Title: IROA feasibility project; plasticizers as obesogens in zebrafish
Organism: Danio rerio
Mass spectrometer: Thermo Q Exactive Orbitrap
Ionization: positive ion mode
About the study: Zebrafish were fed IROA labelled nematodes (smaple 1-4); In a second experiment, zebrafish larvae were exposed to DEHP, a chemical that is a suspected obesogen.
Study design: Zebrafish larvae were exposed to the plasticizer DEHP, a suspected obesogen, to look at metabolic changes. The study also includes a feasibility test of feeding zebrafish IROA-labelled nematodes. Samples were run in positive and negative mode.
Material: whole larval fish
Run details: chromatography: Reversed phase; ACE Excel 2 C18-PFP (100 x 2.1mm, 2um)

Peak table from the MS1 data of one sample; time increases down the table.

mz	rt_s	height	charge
171.138	614	6.5e4	-
173.117	614	4.1e4	-
369.189	615	7.8e4	1
349.257	615	5.1e4	1
99.014	615	6.6e4	-
90.503	615	8.3e4	-
113.017	615	5.3e4	-
83.536	615	7.1e4	-
313.162	615	5.2e4	1
90.550	616	7.7e4	-
337.161	616	5.9e4	-
97.534	616	4.7e4	-
216.195	616	4.4e4	-
99.014	616	6.6e4	-
73.532	618	6.5e4	-
295.152	618	6.5e4	1
221.092	618	5.0e4	-
239.164	618	3.7e4	-
83.037	619	4.7e4	-
279.156	619	3.7e4	-
112.018	619	3.0e5	-
103.031	620	1.2e5	-
90.548	620	8.5e4	-
119.086	620	7.9e4	1
165.091	620	5.9e4	-
147.080	620	4.9e4	-
106.029	620	5.2e4	-
82.022	621	2.0e5	-
237.147	621	5.4e4	-
500.379	621	9.1e4	1
483.351	621	3.8e4	-
82.019	621	3.7e4	-
83.517	622	7.6e4	-
227.128	622	6.2e4	-
111.519	622	3.7e4	-
156.042	622	1.4e5	1
211.133	622	5.6e4	-
193.973	622	4.8e4	-
353.155	622	4.2e4	1
82.022	622	2.0e5	-
110.522	622	1.2e5	-
89.507	622	1.9e5	-
102.006	622	9.7e4	-
103.037	622	6.6e4	-
90.504	623	7.8e4	-
73.532	623	7.7e4	-
99.014	623	5.4e4	-
381.188	623	8.1e4	1
261.087	623	3.7e4	-
277.128	623	5.8e4	-
317.149	623	4.5e4	1
269.135	623	4.3e4	-
387.274	624	7.4e4	1
427.264	624	7.1e4	1
291.216	624	1.3e5	1
102.062	624	8.1e4	-
90.550	624	7.1e4	-
397.183	625	4.6e4	1
311.146	625	1.6e5	1
313.198	625	1.1e5	1
90.507	625	6.7e4	-
308.243	625	7.0e4	-
258.169	626	5.3e4	-
83.517	626	7.3e4	-
263.126	626	4.0e4	-
311.182	627	4.6e4	-
169.075	627	8.5e4	-
217.143	627	1.8e5	1
199.133	627	1.1e5	1
99.014	627	5.9e4	-
153.127	627	3.6e4	-
369.189	627	1.4e5	1
123.080	628	1.9e5	-
181.122	628	8.8e4	1
237.109	628	8.7e4	1
299.109	628	3.7e4	-
427.264	629	2.7e5	1
405.285	629	1.7e5	1
387.274	629	9.9e4	1
222.120	629	7.4e4	2
242.632	629	7.2e4	2
295.152	629	5.4e4	-
144.138	629	4.8e4	-
89.507	629	1.6e5	-
229.143	629	5.6e4	-
102.007	630	9.8e4	-
73.532	630	7.1e4	-
147.062	630	5.7e4	-
155.106	631	2.9e5	1
173.117	631	5.4e4	-
83.517	631	6.8e4	-
186.019	631	6.6e4	-
311.146	632	1.1e5	1
327.177	632	3.9e4	-
83.517	633	7.4e4	-
369.189	633	1.1e5	1
293.135	633	3.8e4	-
89.507	634	1.7e5	-
119.086	634	8.1e4	1
99.014	635	6.1e4	-
90.550	635	6.1e4	-
182.599	635	9.2e4	-
162.086	635	5.8e4	-
183.101	635	5.2e4	-
121.065	635	4.4e4	-
77.999	635	3.8e4	-
387.274	636	1.7e5	1
405.285	636	1.0e5	1
222.120	636	7.2e4	2
242.632	636	6.4e4	2
422.311	636	5.3e4	1
301.163	636	4.8e4	-
102.007	636	9.4e4	-
90.507	636	5.4e4	-
235.130	637	1.3e5	-
195.137	637	8.0e4	1
99.044	637	4.0e4	-
323.145	637	2.2e5	1
213.148	637	1.0e5	1
230.174	637	1.0e5	1
318.190	637	8.3e4	-
339.120	637	4.2e4	-
311.146	637	7.5e4	1
311.182	637	3.7e4	-
90.507	638	6.5e4	-
73.532	638	7.4e4	-
82.022	638	1.7e5	-
249.146	638	4.6e4	-
209.154	638	9.7e4	1
194.118	638	5.4e4	-
203.127	638	4.4e4	-
153.091	639	5.4e4	-
102.063	639	7.5e4	-
83.517	639	7.2e4	-
73.532	639	6.7e4	-
90.503	640	7.5e4	-
155.143	640	5.6e4	-
601.187	640	5.4e4	1
385.183	640	5.7e4	1
82.022	641	1.8e5	-
237.087	641	9.6e4	1
83.037	641	5.3e4	-
214.180	641	4.5e4	-
215.127	642	5.1e4	-
73.532	642	7.0e4	-
178.112	642	6.3e4	-
236.161	642	4.6e4	-
149.059	642	9.0e4	1
83.517	642	7.6e4	-
89.507	642	1.6e5	-
90.506	642	6.7e4	-
90.549	643	6.9e4	-
199.180	643	1.2e5	1
123.049	643	1.1e5	-
327.141	643	7.1e4	1
381.188	643	4.5e4	1
82.019	643	4.2e4	-
295.152	644	4.0e4	-
210.185	644	3.9e4	-
245.164	644	3.8e4	1
89.507	644	1.5e5	-
558.418	644	8.7e4	1
102.006	645	9.4e4	-
201.148	645	5.4e4	-
90.506	646	7.0e4	-
227.164	646	7.5e4	-
73.532	646	6.6e4	-
243.158	646	5.0e4	-
90.550	646	6.0e4	-
311.146	647	1.1e5	1
99.014	647	5.3e4	-
109.065	647	4.5e4	-
89.507	648	1.5e5	-
151.112	648	5.6e4	-
265.177	648	3.9e4	-
327.141	648	1.9e5	1
82.022	649	1.8e5	-
89.507	649	1.5e5	-
73.532	649	6.9e4	-
321.167	649	3.8e4	1
339.140	650	1.3e5	1
365.192	650	4.5e4	-
90.507	650	6.3e4	-
263.162	650	3.7e4	-
102.061	650	9.2e4	-
325.161	650	3.9e4	-
114.017	651	4.3e4	-
88.076	651	1.5e5	-
427.265	652	3.8e4	-
123.117	652	4.2e4	-
317.148	652	2.6e5	1
169.063	652	2.4e5	2
106.041	652	1.4e5	-
261.087	652	1.3e5	1
127.056	653	2.2e5	-
215.578	653	1.9e5	2
255.065	653	1.5e5	1
147.570	653	1.1e5	-
127.571	653	1.1e5	-
131.084	653	7.2e4	-
118.566	653	5.0e4	-
90.550	653	4.3e4	-
115.047	653	3.0e5	-
136.062	653	2.3e5	-
507.266	653	2.1e5	1
311.127	653	1.6e5	1
171.589	653	8.3e4	-
296.090	653	7.6e4	-
529.247	653	7.2e4	1
134.541	653	6.7e4	-
198.074	653	5.0e4	-
133.099	653	4.7e4	-
277.211	653	4.6e4	-
127.123	653	3.8e4	-
70.065	653	3.7e4	-
148.549	653	2.2e5	-
276.118	653	1.8e5	1
193.583	653	9.2e4	-
501.245	653	5.6e4	1
181.122	653	5.6e4	-
124.554	653	4.6e4	-
139.079	653	3.6e4	-
88.023	653	2.0e5	-
89.507	653	1.7e5	-
199.108	653	1.6e5	1
157.555	653	1.3e5	-
352.154	653	8.7e4	1
334.185	653	6.5e4	1
223.169	653	5.1e4	-
329.137	653	4.1e4	-
100.529	654	3.8e4	-
467.093	654	5.2e4	1
369.189	654	1.1e5	1
73.532	654	6.7e4	-
83.517	655	6.4e4	-
171.138	655	4.9e4	-
99.014	655	5.6e4	-
102.007	655	9.1e4	-
261.109	656	1.9e5	1
73.532	656	6.7e4	-
239.127	656	6.0e4	-
163.075	656	6.5e4	-
227.128	656	4.9e4	-
82.019	656	3.8e4	-
102.060	656	8.6e4	-
111.522	656	6.1e4	-
353.228	658	3.0e5	1
268.225	658	2.2e5	1
82.022	658	1.7e5	-
163.111	658	7.8e4	1
293.136	658	6.0e4	-
348.275	658	5.1e4	1
133.101	658	3.8e4	-
167.143	658	3.6e4	-
313.236	658	2.4e5	1
226.127	658	1.9e5	2
185.153	658	7.6e4	-
90.548	658	6.6e4	-
207.136	658	6.4e4	-
237.184	658	3.7e4	-
73.532	658	7.2e4	-
139.111	659	7.1e4	-
83.517	659	8.3e4	-
349.257	659	5.2e4	-
366.283	659	9.5e4	1
166.112	659	5.4e4	-
125.096	659	4.5e4	-
102.060	659	7.5e4	-
90.507	659	6.8e4	-
385.183	660	1.0e5	1
371.239	660	6.8e4	-
213.148	660	8.8e4	1
387.274	660	5.3e4	-
176.083	660	4.7e4	-
231.158	660	1.6e5	1
221.073	660	3.7e4	-
327.141	660	2.3e5	-
253.104	660	1.0e5	1
343.114	660	4.0e4	-
102.009	662	5.5e4	-
369.189	662	5.2e4	1
309.166	662	4.6e4	-
200.073	662	4.3e4	-
90.505	662	6.0e4	-
193.973	662	4.6e4	-
163.075	663	6.7e4	-
239.127	663	1.2e5	1
341.157	663	5.3e4	-
104.532	663	3.9e4	-
163.038	664	9.5e4	1
102.007	664	9.2e4	-
195.065	664	4.8e4	-
99.014	664	4.8e4	-
226.127	665	1.6e5	2
322.186	665	7.2e4	-
284.961	665	6.2e4	-
295.227	665	2.5e5	1
185.115	665	8.1e4	1
348.274	665	5.6e4	-
343.114	665	4.3e4	-
385.183	665	1.5e5	1
286.958	665	5.5e4	-
405.284	666	1.8e5	1
222.119	666	7.9e4	-
243.158	666	4.1e4	-
192.138	666	1.4e5	1
387.274	666	6.2e4	-
235.166	666	2.2e5	1
177.164	666	1.6e5	1
213.185	666	4.1e4	-
199.169	667	9.6e4	1
181.159	667	4.2e4	-
181.086	667	8.1e4	-
616.460	667	6.3e4	1
271.190	667	4.9e4	-
151.148	668	9.8e4	1
169.159	668	7.9e4	-
215.164	668	7.8e4	1
237.145	668	6.5e4	-
197.153	668	6.4e4	-
293.171	668	8.9e4	1
90.548	668	6.1e4	-
135.080	668	4.5e4	-
253.081	669	9.4e4	1
107.049	669	3.6e4	-
209.092	669	5.0e4	-
311.146	669	1.4e5	1
89.507	669	1.3e5	-
160.527	669	9.4e4	2
99.014	669	4.9e4	-
181.041	670	2.2e5	2
169.533	670	8.6e4	2
224.063	670	7.9e4	-
225.060	670	4.7e4	-
88.023	670	1.6e5	-
102.061	670	8.6e4	-
90.507	670	6.7e4	-
89.507	670	1.2e5	-
171.138	670	8.2e4	1
102.062	671	6.4e4	-
179.070	671	4.7e4	-
136.075	671	4.6e4	-
318.130	671	2.5e5	1
178.035	671	1.1e5	-
312.141	671	8.0e4	1
160.034	671	6.6e4	-
157.122	671	5.9e4	-
293.171	671	1.0e5	1
271.190	671	5.1e4	-
149.521	671	4.9e4	-
341.157	672	6.2e4	1
369.189	672	9.1e4	1
82.022	672	1.5e5	-
89.507	673	1.4e5	-
301.200	673	4.2e4	-
183.138	673	4.2e4	-
166.097	674	2.2e5	-
82.022	674	1.4e5	-
155.106	674	1.4e5	1
216.231	674	4.1e4	-
89.507	675	1.3e5	-
102.062	676	7.7e4	-
215.163	676	3.1e5	1
237.145	676	3.1e5	1
197.153	676	1.5e5	1
82.022	676	1.5e5	-
168.085	676	6.7e4	2
155.143	676	3.7e4	-
165.113	677	5.5e4	-
131.533	677	5.5e4	-
195.174	677	4.6e4	-
83.517	677	6.4e4	-
73.532	677	5.7e4	-
293.135	678	5.5e4	1
179.106	678	3.7e4	-
178.035	678	9.9e4	-
312.141	678	6.9e4	1
149.521	678	4.9e4	-
244.226	678	4.2e4	-
201.112	678	6.0e4	-
90.550	679	3.8e4	-
307.150	680	4.7e4	1
268.187	680	6.6e4	-
141.127	681	4.0e4	-
102.063	681	5.6e4	-
281.171	681	7.0e4	1
169.122	682	8.5e4	1
266.152	682	7.7e4	-
356.279	683	4.1e4	1
82.022	683	1.4e5	-
90.549	683	6.0e4	-
89.507	683	1.3e5	-
73.532	683	6.1e4	-
102.007	684	8.1e4	-
163.094	684	4.8e4	-
205.179	684	1.1e5	-
215.163	684	6.9e4	1
273.252	684	6.8e4	-
331.248	684	6.7e4	1
369.189	684	6.6e4	1
